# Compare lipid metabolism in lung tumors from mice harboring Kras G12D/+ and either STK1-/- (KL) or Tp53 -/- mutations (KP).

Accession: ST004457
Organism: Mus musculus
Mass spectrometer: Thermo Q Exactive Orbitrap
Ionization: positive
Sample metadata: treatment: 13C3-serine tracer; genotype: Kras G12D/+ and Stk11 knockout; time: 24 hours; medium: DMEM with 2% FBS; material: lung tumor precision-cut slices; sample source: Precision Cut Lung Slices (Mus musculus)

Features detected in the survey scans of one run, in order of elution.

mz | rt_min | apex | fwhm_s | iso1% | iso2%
813.683 | 16.04 | 4.9e6 | 2 | 40 | -
651.647 | 16.04 | 2.2e6 | 3 | - | -
648.629 | 16.04 | 1.6e6 | 3 | - | -
752.718 | 16.04 | 1.3e6 | 26 | - | -
721.653 | 16.04 | 1.3e6 | 9 | - | -
1708.462 | 16.04 | 1.3e6 | 13 | - | -
1758.475 | 16.04 | 9.0e5 | 11 | 118 | -
628.602 | 16.04 | 7.0e5 | 6 | - | -
1755.530 | 16.06 | 9.6e5 | 18 | 49 | -
804.743 | 16.07 | 1.3e6 | 15 | - | -
962.806 | 16.07 | 7.5e5 | 17 | - | -
750.711 | 16.07 | 6.3e6 | 26 | 55 | -
734.629 | 16.07 | 1.5e6 | 11 | 67 | -
896.755 | 16.07 | 1.1e6 | 9 | - | -
859.713 | 16.07 | 9.6e5 | 14 | 60 | -
888.791 | 16.08 | 3.3e6 | 20 | - | -
873.693 | 16.08 | 2.7e6 | 10 | - | -
680.633 | 16.08 | 1.9e6 | 16 | 55 | -
793.612 | 16.08 | 1.2e6 | 5 | 41 | -
696.613 | 16.08 | 1.0e6 | 6 | - | -
1757.549 | 16.08 | 7.0e5 | 6 | - | -
981.787 | 16.08 | 7.0e5 | 20 | 73 | -
976.832 | 16.09 | 7.6e6 | 38 | - | -
666.675 | 16.09 | 3.1e6 | 6 | 67 | 97
728.634 | 16.09 | 2.0e6 | 5 | 53 | 20
931.771 | 16.09 | 1.7e6 | 17 | - | -
690.602 | 16.09 | 9.6e5 | 7 | 70 | -
805.747 | 16.09 | 8.9e5 | 14 | - | -
509.492 | 16.09 | 8.2e5 | 16 | - | -
878.743 | 16.11 | 1.0e6 | 4 | - | -
821.733 | 16.11 | 9.1e5 | 15 | - | -
889.667 | 16.11 | 7.4e5 | 5 | - | -
727.565 | 16.13 | 6.1e6 | 7 | 59 | -
896.770 | 16.14 | 6.7e6 | 2 | 57 | -
815.699 | 16.14 | 6.0e6 | 2 | 41 | 15
650.644 | 16.14 | 3.4e6 | 2 | 33 | -
813.683 | 16.14 | 3.2e6 | 3 | - | -
633.636 | 16.14 | 1.5e6 | 3 | - | -
946.785 | 16.14 | 1.5e6 | 4 | - | -
655.670 | 16.14 | 1.1e6 | 7 | - | -
720.553 | 16.14 | 7.7e5 | 6 | - | -
995.330 | 16.14 | 7.7e5 | 7 | - | -
936.765 | 16.14 | 1.0e6 | 6 | 92 | -
666.618 | 16.14 | 7.5e5 | 11 | - | -
744.592 | 16.15 | 8.1e6 | 8 | 49 | 13
977.835 | 16.15 | 5.8e6 | 35 | - | -
699.595 | 16.15 | 1.4e6 | 6 | - | -
729.572 | 16.15 | 1.1e6 | 6 | - | -
547.472 | 16.15 | 1.1e6 | 24 | - | -
905.764 | 16.15 | 8.9e5 | 4 | - | -
904.761 | 16.15 | 8.7e5 | 4 | - | -
946.769 | 16.15 | 8.1e5 | 8 | - | -
1757.549 | 16.15 | 7.9e5 | 15 | 87 | 85
1679.506 | 16.16 | 8.0e6 | 15 | 132 | 80
891.795 | 16.16 | 2.0e6 | 15 | - | -
837.738 | 16.16 | 1.9e6 | 13 | - | -
874.697 | 16.16 | 1.7e6 | 13 | 37 | -
871.705 | 16.16 | 1.6e6 | 15 | - | -
889.795 | 16.16 | 9.7e5 | 13 | - | -
576.506 | 16.17 | 6.1e6 | 15 | 19 | -
1686.467 | 16.17 | 3.1e6 | 15 | - | -
863.787 | 16.17 | 1.6e6 | 3 | - | -
920.827 | 16.18 | 1.0e6 | 13 | - | -
856.733 | 16.19 | 1.9e6 | 17 | - | -
892.797 | 16.19 | 1.6e6 | 18 | 60 | -
812.733 | 16.19 | 9.9e5 | 8 | 83 | 38
869.698 | 16.20 | 8.1e6 | 18 | 56 | -
836.734 | 16.20 | 3.0e6 | 11 | - | -
830.724 | 16.20 | 1.9e6 | 12 | 71 | -
801.696 | 16.20 | 8.2e5 | 8 | - | -
862.785 | 16.21 | 2.1e6 | 5 | - | -
888.764 | 16.21 | 1.6e6 | 16 | 74 | -
725.531 | 16.21 | 7.1e5 | 7 | - | -
878.779 | 16.21 | 7.1e6 | 18 | 54 | -
1684.462 | 16.22 | 3.8e6 | 15 | 142 | -
1687.470 | 16.22 | 1.7e6 | 11 | 34 | -
881.741 | 16.22 | 1.4e6 | 9 | - | -
885.808 | 16.22 | 1.3e6 | 18 | - | -
1683.520 | 16.22 | 9.0e5 | 16 | - | -
890.791 | 16.23 | 3.3e6 | 16 | - | -
853.783 | 16.23 | 1.7e6 | 13 | - | -
1005.858 | 16.23 | 1.2e6 | 23 | - | -
880.787 | 16.24 | 1.0e6 | 16 | - | -
1532.397 | 16.24 | 7.4e5 | 6 | - | -
921.831 | 16.24 | 7.3e5 | 12 | - | -
1043.788 | 16.25 | 7.6e5 | 4 | - | -
1733.552 | 16.25 | 7.1e5 | 8 | 121 | -
810.754 | 16.28 | 3.0e6 | 13 | - | -
622.649 | 16.28 | 2.4e6 | 7 | - | -
932.774 | 16.28 | 1.3e6 | 25 | - | -
860.734 | 16.28 | 8.5e5 | 8 | 80 | -
930.757 | 16.29 | 1.7e6 | 21 | - | -
700.657 | 16.29 | 1.0e6 | 7 | - | -
914.854 | 16.29 | 9.5e5 | 26 | - | -
1042.785 | 16.29 | 7.2e5 | 12 | - | -
997.725 | 16.30 | 2.5e6 | 14 | 67 | -
570.524 | 16.30 | 2.3e6 | 6 | 51 | -
671.502 | 16.30 | 1.9e6 | 15 | - | -
623.652 | 16.30 | 1.3e6 | 6 | 34 | -
1002.848 | 16.30 | 1.2e6 | 8 | - | -
